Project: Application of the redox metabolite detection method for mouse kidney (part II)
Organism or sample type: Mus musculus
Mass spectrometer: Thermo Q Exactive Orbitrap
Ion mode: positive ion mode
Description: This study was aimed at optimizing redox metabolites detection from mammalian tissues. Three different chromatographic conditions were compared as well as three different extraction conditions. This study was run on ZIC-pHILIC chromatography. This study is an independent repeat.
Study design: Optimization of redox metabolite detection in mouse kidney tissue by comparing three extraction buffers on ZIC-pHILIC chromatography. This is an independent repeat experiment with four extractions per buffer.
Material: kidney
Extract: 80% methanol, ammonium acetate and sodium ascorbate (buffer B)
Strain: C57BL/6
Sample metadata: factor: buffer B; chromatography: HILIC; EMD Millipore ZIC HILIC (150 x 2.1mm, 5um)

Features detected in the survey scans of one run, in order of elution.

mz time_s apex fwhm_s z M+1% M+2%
229.216 718 3.5e4 11 - - -
487.996 718 3.4e4 13 - - -
710.079 720 1.7e5 39 - - -
556.138 720 1.5e5 17 - - -
709.650 720 8.6e4 15 - - -
304.079 720 5.3e4 9 - - -
280.162 720 5.0e4 39 - - -
168.123 720 5.0e4 50 - - -
578.120 720 4.6e4 11 - - -
156.138 720 4.4e4 22 - - -
332.999 720 4.3e4 100 - - -
206.067 720 3.9e4 68 - - -
621.319 722 1.1e5 24 - - -
621.194 722 9.6e4 24 - - -
221.153 722 5.2e4 31 - - -
103.956 722 3.7e4 44 - - -
612.182 724 3.6e4 17 - - -
709.935 726 1.8e5 28 - - -
710.222 726 1.3e5 44 - - -
221.003 726 5.0e4 9 - - -
301.152 726 4.8e4 15 - - -
136.931 726 4.3e4 46 - - -
827.921 729 6.3e4 26 2 76 -
322.993 729 5.1e4 22 - - -
238.898 729 5.0e4 96 - - -
195.968 729 4.0e4 41 - - -
145.122 729 3.8e4 15 - - -
252.123 729 3.4e4 15 - - -
362.985 729 3.4e4 11 - - -
710.365 731 1.0e5 33 - - -
198.906 731 1.0e5 122 - - -
621.695 731 6.0e4 13 - - -
246.922 731 4.3e4 31 - - -
125.038 731 4.1e4 44 - - -
170.118 731 3.9e4 44 - - -
260.880 731 3.8e4 44 - - -
606.085 733 8.3e4 15 - - -
640.046 733 6.5e4 15 - - -
178.123 733 4.7e4 68 - - -
206.152 733 4.4e4 15 - - -
265.180 733 4.3e4 15 - - -
223.096 733 4.1e4 20 - - -
464.082 735 1.1e5 15 - - -
375.224 735 6.3e4 13 - - -
342.170 735 3.7e4 55 - - -
183.102 735 3.7e4 33 - - -
198.001 737 4.9e4 37 - - -
411.188 737 4.3e4 13 - - -
262.907 737 4.0e4 24 - - -
220.177 737 3.9e4 20 - - -
235.206 737 3.5e4 15 - - -
204.087 737 3.4e4 26 - - -
131.086 739 3.4e4 17 - - -
141.051 742 7.9e4 443 - - -
828.091 742 6.6e4 13 - - -
400.887 742 5.0e4 48 - - -
201.973 742 4.8e4 68 - - -
489.398 742 4.2e4 24 - - -
89.107 742 4.1e4 31 - - -
147.080 742 3.9e4 17 - - -
346.982 742 3.8e4 24 - - -
222.921 742 3.7e4 33 - - -
297.960 742 3.5e4 28 - - -
141.139 742 3.5e4 9 - - -
202.069 744 6.4e4 44 - - -
406.146 744 6.1e4 15 - - -
429.198 744 5.6e4 13 - - -
226.904 744 4.7e4 46 - - -
294.206 744 3.7e4 11 - - -
106.086 744 3.6e4 13 - - -
340.883 744 3.3e4 9 - - -
186.912 746 8.8e4 133 - - -
742.202 746 6.2e4 13 - - -
374.063 746 4.3e4 55 - - -
217.950 746 4.0e4 41 - - -
121.065 746 3.8e4 68 - - -
156.138 746 3.8e4 48 - - -
175.119 746 3.4e4 11 - - -
627.201 748 2.3e5 15 1 24 -
371.604 748 6.5e4 11 - - -
649.183 748 4.8e4 11 - - -
198.112 748 4.7e4 17 - - -
170.093 748 4.3e4 13 - - -
327.078 748 3.6e4 13 - - -
112.087 750 7.2e4 39 - - -
116.107 750 5.5e4 83 - - -
308.886 750 4.4e4 37 - - -
115.123 750 4.3e4 26 - - -
280.105 750 4.2e4 20 - - -
237.170 750 3.7e4 22 - - -
304.899 750 3.4e4 37 - - -
122.006 753 8.1e4 431 - - -
225.196 753 4.3e4 35 - - -
230.140 753 3.9e4 11 - - -
260.912 753 3.8e4 22 - - -
352.922 753 3.6e4 15 - - -
341.003 755 9.7e4 15 - - -
218.895 755 4.4e4 39 - - -
362.985 757 5.8e4 13 - - -
178.903 757 4.6e4 33 - - -
